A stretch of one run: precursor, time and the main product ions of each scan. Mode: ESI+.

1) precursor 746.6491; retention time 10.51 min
strong (>30%): 309.277
medium (5-30%): 184.071 310.280 311.290 744.845 746.643
weak (<5%): 133.083 177.109 447.293 743.584

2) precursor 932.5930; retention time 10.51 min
strong (>30%): 395.026 413.034 469.097 525.160
medium (5-30%): 309.276 393.010 396.028 411.032 412.024 414.039 467.082 470.102 523.140 526.163 581.218 582.225 655.307 656.296 711.360 841.509 843.505 929.684

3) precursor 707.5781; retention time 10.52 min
strong (>30%): 365.134 641.511 707.576
medium (5-30%): 227.198 309.277 310.282 311.291 312.295 366.143 642.519 705.531
weak (<5%): 137.091 195.118 197.099 249.220 307.262 311.212 313.318 533.398 533.424 534.438 612.409

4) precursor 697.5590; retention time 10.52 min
strong (>30%): 697.556
medium (5-30%): 309.275 387.254 411.294 417.229 695.551
weak (<5%): 133.079 139.104 153.086 179.100 195.122 197.011 201.232 284.115 307.256 341.207 397.375 399.238 481.358 641.534 694.535 694.797

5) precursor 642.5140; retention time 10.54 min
strong (>30%): 293.208 640.618 642.513
medium (5-30%): 109.102 111.111 294.214 303.228 313.271 325.199 333.327 337.104 337.269 339.287 359.182 361.194 361.236 383.223 385.233 387.253 589.484 605.464 639.510

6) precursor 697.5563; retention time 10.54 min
strong (>30%): 697.559
medium (5-30%): 92.070 147.119 161.125 211.239 309.281 387.245 399.229 414.269 417.223 539.374 695.448 695.545
weak (<5%): 97.063 165.120 170.049 198.011 298.295 303.131 353.226 413.271 641.520

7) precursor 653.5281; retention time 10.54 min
strong (>30%): 337.102 653.528
medium (5-30%): 338.106 651.520
weak (<5%): 93.065 105.066 133.097 201.160 266.264 279.147 307.256 319.225 325.217 335.260 337.271 338.279 339.110 343.225 411.364 499.370 650.514 651.453

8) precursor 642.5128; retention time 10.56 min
strong (>30%): 293.211 640.608 642.516
medium (5-30%): 119.082 151.105 195.102 294.212 325.196 332.227 337.102 339.287 339.316 342.308 343.225 357.198 359.189 385.230 402.226 639.465 639.561 640.452 640.533

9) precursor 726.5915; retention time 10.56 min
strong (>30%): 726.590
medium (5-30%): 184.071 199.166 200.167 284.263 285.274 309.277 337.277 467.301 723.572 724.499
weak (<5%): 149.094 205.180 215.011 219.128 307.267 409.773 438.278 505.331 553.845 621.401 641.526

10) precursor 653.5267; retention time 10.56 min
strong (>30%): 337.103 338.106 653.526
medium (5-30%): 153.093 317.208 338.273 345.239 361.237 401.230 499.370 651.495 651.537
weak (<5%): 111.076 125.088 167.107 173.144 223.130 297.172 335.249 353.239 375.214 573.390

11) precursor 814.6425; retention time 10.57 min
strong (>30%): 634.572 814.646
medium (5-30%): 115.063 166.121 175.128 217.196 283.262 284.268 285.265 289.131 307.257 323.105 337.333 365.132 635.583 653.584 697.451 795.530 810.729 811.635 812.054 812.625

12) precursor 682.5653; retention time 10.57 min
strong (>30%): 199.166 337.102 365.133 615.491 682.565
medium (5-30%): 89.054 143.110 147.110 263.160 267.158 338.102 362.237 366.028 366.138 367.146 401.232 525.384 616.491 617.485 679.459 679.540 680.541

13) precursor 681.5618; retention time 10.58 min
strong (>30%): 337.105 365.132 681.561
medium (5-30%): 199.168 284.259 366.139 401.224 615.492 679.540
weak (<5%): 135.075 187.145 222.141 283.261 285.267 359.359 367.138 427.262 525.390 526.374 616.503 678.539 679.458

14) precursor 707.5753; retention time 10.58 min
strong (>30%): 311.292 365.132 641.510 707.575
medium (5-30%): 309.274 310.279 366.134 642.518 705.485 705.539
weak (<5%): 133.081 133.102 165.095 179.088 199.124 211.163 218.988 227.201 308.256 312.294 339.281 704.499

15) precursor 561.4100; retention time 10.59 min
strong (>30%): 561.408
medium (5-30%): 93.064 125.094 141.159 145.098 159.111 165.127 175.147 176.112 179.178 189.119 195.134 233.116 275.116 277.135 303.187 310.309 359.290 559.384 559.470 559.516 559.605

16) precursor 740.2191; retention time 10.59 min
strong (>30%): 117.086 157.116 175.128 233.172 291.218 349.255 389.248 505.329 679.456 738.528
medium (5-30%): 99.077 197.114 215.144 302.208 310.285 467.310 506.341 563.371 621.418 737.498 737.552 737.628

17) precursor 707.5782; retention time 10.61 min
strong (>30%): 365.135 707.576
medium (5-30%): 95.081 309.279 310.279 311.294 312.291 366.135 367.136 641.508 642.508 705.527
weak (<5%): 111.075 127.074 133.082 175.125 177.110 184.072 185.116 227.196 643.510 705.957

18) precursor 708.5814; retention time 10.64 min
strong (>30%): 365.133 641.509 708.581
medium (5-30%): 107.080 119.084 123.114 137.092 184.081 195.113 309.280 311.292 359.252 642.512 665.539 706.473 706.525
weak (<5%): 166.084 295.168 315.316 398.381 643.529 705.570

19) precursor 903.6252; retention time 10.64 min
strong (>30%): 117.086 157.119 175.131 244.162 302.205 795.536 900.152 900.640 901.149 901.635 902.113 903.629
medium (5-30%): 215.141 273.183 331.220 447.291 506.358 621.411 679.452 737.509 899.665 900.699

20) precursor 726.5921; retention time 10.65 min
strong (>30%): 726.593
medium (5-30%): 184.068 283.263 309.274
weak (<5%): 100.111 109.061 125.094 133.095 157.119 175.130 215.133 232.121 250.226 284.259 285.262 385.229 389.269 403.238 411.355 723.521 723.580 724.553

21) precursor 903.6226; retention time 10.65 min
strong (>30%): 900.142 900.658 901.150 901.639 903.626
medium (5-30%): 117.089 157.118 175.129 186.122 215.144 233.172 244.161 273.184 302.702 360.249 447.289 505.329 563.375 621.414 679.456 737.501 899.676

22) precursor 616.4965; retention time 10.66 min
strong (>30%): 109.096 177.081 193.116 307.311 308.299 337.269 339.283 601.511 614.587 616.498
medium (5-30%): 113.122 137.126 148.117 151.110 179.181 181.152 249.141 263.236 308.265 309.204 335.178 613.479

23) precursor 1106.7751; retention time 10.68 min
strong (>30%): 1103.787 1104.299 1104.800 1106.768
medium (5-30%): 115.065 117.088 157.122 158.127 159.134 175.133 235.156 264.173 273.696 302.206 331.223 349.262 389.271 563.390 622.417 795.539 1101.813 1103.298

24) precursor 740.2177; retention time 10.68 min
strong (>30%): 117.085 175.126 233.171 291.217 309.274 505.329
medium (5-30%): 115.068 197.111 215.160 227.202 281.252 319.740 349.250 389.253 409.276 438.281 447.289 467.300 563.369 679.455 737.518 738.572

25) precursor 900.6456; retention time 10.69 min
strong (>30%): 117.087 157.118 175.130 186.120 215.142 233.172 244.162 291.214 447.298 897.666 900.647
medium (5-30%): 101.092 235.155 273.184 302.204 331.225 389.250 505.340 563.378 737.497 898.163 898.670

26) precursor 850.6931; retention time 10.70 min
strong (>30%): 283.261 307.262
medium (5-30%): 109.095 111.100 113.129 117.081 227.130 233.180 271.263 279.224 284.264 308.264 309.213 309.279 311.291 323.259 680.446 835.660 847.573 848.659 848.716 850.689

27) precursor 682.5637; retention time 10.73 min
strong (>30%): 682.563
medium (5-30%): 284.260 337.100 365.132 366.137 401.222
weak (<5%): 130.086 169.125 179.139 191.140 327.201 338.107 339.311 372.251 399.214 403.235 443.347 531.375 615.497 646.607 679.542 680.547

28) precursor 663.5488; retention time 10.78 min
strong (>30%): 663.547
medium (5-30%): 94.068 177.163 189.123 191.141 191.182 301.179 309.274 310.277 311.293 312.241 365.137 403.242 419.343 661.482 661.521
weak (<5%): 125.059 137.127 163.143 314.240 335.214 660.497

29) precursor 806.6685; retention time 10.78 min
strong (>30%): 283.259 307.261
medium (5-30%): 155.134 177.111 184.068 195.137 280.244 284.264 308.263 309.273 311.286 315.280 323.255 420.287 427.344 463.379 563.387 641.521 802.649 803.566 803.899 806.659

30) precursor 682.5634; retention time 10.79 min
strong (>30%): 365.133 682.567
medium (5-30%): 337.103 338.102 366.137 615.497 680.542
weak (<5%): 119.077 121.098 124.087 157.097 191.097 195.133 285.268 291.152 343.219 345.229 367.145 399.210 401.231 616.496 679.543

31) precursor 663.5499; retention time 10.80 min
strong (>30%): 663.548
medium (5-30%): 92.051 121.099 137.101 149.131 283.253 309.275 311.290 312.295 365.136 377.195 377.234 383.217 660.492 661.490 661.532
weak (<5%): 169.123 177.125 188.155 189.107 229.146 404.258

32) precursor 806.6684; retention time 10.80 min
strong (>30%): 184.070 283.262 307.260 308.262
medium (5-30%): 93.061 133.082 135.078 177.109 263.238 271.256 284.261 309.276 310.279 323.253 324.262 335.288 351.281 609.465 642.516 771.611 803.594 806.677

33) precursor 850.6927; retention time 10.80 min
strong (>30%): 283.260 307.262
medium (5-30%): 97.096 111.117 133.081 177.105 271.233 284.273 293.213 308.263 309.277 310.279 323.253 324.261 334.287 367.278 371.231 415.669 427.273 621.422 848.674 850.698

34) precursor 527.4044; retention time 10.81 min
strong (>30%): 243.133 527.402
medium (5-30%): 244.134 525.355 525.414
weak (<5%): 95.046 107.079 109.099 135.112 136.157 157.093 174.130 201.160 211.208 221.185 227.252 241.116 245.142 246.141 274.150 311.292 326.976

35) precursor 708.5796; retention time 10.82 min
strong (>30%): 365.134 641.507 642.507 708.577
medium (5-30%): 310.282 311.287 312.292 366.132 367.134 643.513
weak (<5%): 99.041 163.145 179.103 253.210 309.273 313.297 367.360 429.260 705.507 705.559 706.421 706.559

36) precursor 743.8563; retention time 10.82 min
strong (>30%): 309.276
medium (5-30%): 115.071 117.088 175.130 233.170 302.202 310.280 438.289 447.292 505.340 562.517 563.373 679.467 724.574 737.499 741.556
weak (<5%): 157.119 251.182 262.250 291.211 544.504 621.415

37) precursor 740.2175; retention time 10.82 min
strong (>30%): 117.087 157.119 175.128 233.172 273.181 291.216 447.288 505.327 562.514 621.416 679.457 724.569 737.494
medium (5-30%): 99.074 115.072 176.132 251.182 262.246 467.305 544.516 563.366 583.388

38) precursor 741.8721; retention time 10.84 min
strong (>30%): 117.086 157.120 175.130 233.171 244.162 273.181 309.278 389.256 447.295 505.331 544.508 562.517 679.461 739.565
medium (5-30%): 115.071 215.142 262.258 291.215 302.202 563.371 621.417 737.507

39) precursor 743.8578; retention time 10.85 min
strong (>30%): 309.276
medium (5-30%): 117.087 175.129 186.123 215.140 233.171 244.165 262.251 291.218 310.279 389.251 438.286 447.291 505.332 562.521 563.375 621.415 679.455 724.566 737.501 741.576
weak (<5%): 725.579

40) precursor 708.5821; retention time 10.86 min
strong (>30%): 365.134 641.512 708.582
medium (5-30%): 311.292 312.295 366.137 642.513
weak (<5%): 193.132 249.147 267.152 309.286 310.277 313.295 328.205 329.194 337.103 339.291 359.227 395.261 451.300 643.515 706.588

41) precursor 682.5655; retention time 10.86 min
strong (>30%): 365.134 682.567
medium (5-30%): 337.102 338.110 366.138 367.140 401.224 615.490 616.495 679.550 680.534
weak (<5%): 111.073 123.151 187.145 284.263 285.264 339.101 361.239 371.243 385.232 399.218 635.462

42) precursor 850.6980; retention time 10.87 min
strong (>30%): 307.259 308.268
medium (5-30%): 117.084 133.083 177.112 227.127 245.220 283.171 283.259 284.261 309.275 310.282 323.262 324.258 325.265 337.100 371.220 565.414 846.617 847.629 848.558 848.691

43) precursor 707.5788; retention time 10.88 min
strong (>30%): 707.578
medium (5-30%): 309.274 310.281 311.288 365.134 366.135 641.511 642.515
weak (<5%): 145.098 184.071 215.176 227.197 243.098 251.126 283.250 307.190 312.290 339.293 429.254 643.520 704.497 705.521

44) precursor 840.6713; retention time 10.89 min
strong (>30%): 840.672
medium (5-30%): 115.069 117.085 157.116 175.130 193.158 214.137 227.198 233.171 251.176 291.220 313.198 367.266 447.292 527.405 563.373 621.406 795.576 823.662 837.613 838.598 838.651

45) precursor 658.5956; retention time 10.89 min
strong (>30%): 309.277
medium (5-30%): 310.280 311.289 375.207 401.229 403.248
weak (<5%): 85.097 133.084 137.136 147.111 153.119 275.171 309.226 309.323 345.238 373.197 373.226 402.232 404.267 525.422 655.436 655.515

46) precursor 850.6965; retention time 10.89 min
strong (>30%): 307.260
medium (5-30%): 117.087 133.082 151.104 151.140 175.091 177.107 283.259 289.250 301.133 308.262 309.275 310.269 311.288 323.258 349.251 351.275 781.580 782.565 847.632 848.677 850.698

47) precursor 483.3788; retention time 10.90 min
strong (>30%): 227.137 483.383
medium (5-30%): 105.066 109.056 121.097 145.095 160.118 163.106 170.962 228.141 245.145 255.266 258.103 273.130 333.236 337.100 394.402 406.254 481.284

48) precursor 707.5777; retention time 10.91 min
strong (>30%): 365.134 707.578
medium (5-30%): 309.277 310.278 311.289 312.296 366.133 641.511 642.516
weak (<5%): 95.083 139.069 184.070 195.159 253.215 313.296 331.212 367.136 453.289 643.506 643.531 704.493 705.544

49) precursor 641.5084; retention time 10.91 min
strong (>30%): 638.537 641.508
medium (5-30%): 151.114 207.057 235.064 253.067 303.192 323.293 325.195 327.232 331.223 337.105 338.268 339.287 340.285 359.187 359.215 385.230 386.244 389.234 637.533 639.537

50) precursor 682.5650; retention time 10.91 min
strong (>30%): 337.103 365.134 366.137 682.570
medium (5-30%): 151.107 338.109 399.215 401.224 402.233 403.244 615.497 616.495 679.545 680.552
weak (<5%): 138.086 193.157 243.098 283.262 343.181 367.148 369.240 445.235

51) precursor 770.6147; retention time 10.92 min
strong (>30%): 767.598 768.596 770.620
medium (5-30%): 163.067 175.125 184.071 284.265 285.266 291.150 307.078 307.185 309.275 335.280 373.269 397.342 485.283 641.518 649.476 744.722 766.564 766.674 767.514

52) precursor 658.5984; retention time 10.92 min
strong (>30%): 309.276
medium (5-30%): 161.088 310.279 311.288 375.212 375.247 401.227 403.244 404.246 655.517
weak (<5%): 91.052 101.120 119.084 135.076 149.098 171.112 177.110 195.120 231.209 282.288 373.236 655.483

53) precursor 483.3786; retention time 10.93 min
strong (>30%): 227.137 483.376
medium (5-30%): 107.080 111.134 228.143 481.278
weak (<5%): 78.035 93.066 95.035 99.129 122.096 135.111 137.091 147.116 184.889 213.983 241.985 394.405 394.443 481.248 481.466 481.557

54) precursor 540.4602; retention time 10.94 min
strong (>30%): 175.110 283.164 284.168
medium (5-30%): 85.060 95.082 101.053 113.055 119.084 133.096 134.099 145.100 147.111 149.130 151.108 153.084 157.097 159.103 179.146 193.118 211.132 258.180 282.281

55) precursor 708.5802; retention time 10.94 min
strong (>30%): 365.134 641.509 708.579
medium (5-30%): 311.294 312.292 366.135 642.517 705.547 705.576
weak (<5%): 227.197 228.202 291.191 301.178 309.273 310.277 359.255 361.239 367.137 427.254 705.492 705.639 706.154

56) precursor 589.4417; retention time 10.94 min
strong (>30%): 305.170
medium (5-30%): 283.260 306.175 587.454 589.444
weak (<5%): 109.059 149.096 151.105 179.144 199.160 279.150 284.271 302.181 311.187 333.197 587.424 587.559

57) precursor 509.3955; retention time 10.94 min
strong (>30%): 227.137 509.397
medium (5-30%): 81.063 97.062 109.062 111.079 117.064 121.094 131.072 145.018 156.185 160.159 189.127 200.170 228.139 229.174 506.334
weak (<5%): 151.108 157.119 165.087 197.069 450.221

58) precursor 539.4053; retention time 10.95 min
strong (>30%): 283.164 539.404
medium (5-30%): 99.039 101.057 113.056 119.080 129.051 133.096 134.099 147.107 159.110 175.111 175.201 193.120 205.110 211.127 211.147 212.138 284.173 285.176 287.172 506.428

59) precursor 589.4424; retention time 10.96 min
strong (>30%): 305.171 589.442
medium (5-30%): 149.092 306.172 586.424 587.441
weak (<5%): 100.111 111.038 119.080 149.055 260.202 277.141 281.285 302.177 303.151 303.188 307.177 311.193 319.186 333.202 334.207 587.552

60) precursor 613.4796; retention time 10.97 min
strong (>30%): 329.209 611.464 613.477
medium (5-30%): 151.109 295.268 305.171 307.267 307.310 309.274 309.320 313.270 327.190 328.193 330.212 331.189 333.205 359.216 365.144 411.362 413.307 424.354 610.510

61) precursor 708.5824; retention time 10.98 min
strong (>30%): 365.133 641.509 642.512 708.581
medium (5-30%): 227.195 311.291 312.294 366.134
weak (<5%): 151.109 157.097 161.129 227.232 228.201 237.144 283.262 309.278 310.279 339.291 427.211 643.507 705.520 706.562

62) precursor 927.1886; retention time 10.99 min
strong (>30%): 117.086 157.119 175.131 233.173 273.184 291.215 927.187
medium (5-30%): 115.069 186.122 215.145 231.153 244.160 302.199 328.758 331.225 360.246 563.367 737.505 795.551 854.593 921.146 925.638

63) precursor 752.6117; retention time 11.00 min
strong (>30%): 227.197 752.608
medium (5-30%): 228.202 309.274 310.278 311.291 749.512
weak (<5%): 81.072 107.075 133.086 263.156 312.300 322.273 329.219 470.293 471.300 495.311 497.357 615.520 749.668 750.544 750.612

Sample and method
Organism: Homo sapiens
MS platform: maXis
Study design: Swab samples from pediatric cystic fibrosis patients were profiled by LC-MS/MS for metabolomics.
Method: maXis LC-MS/MS
Clinical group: pediatric cystic fibrosis
Project: Pediatric CF samples
MassIVE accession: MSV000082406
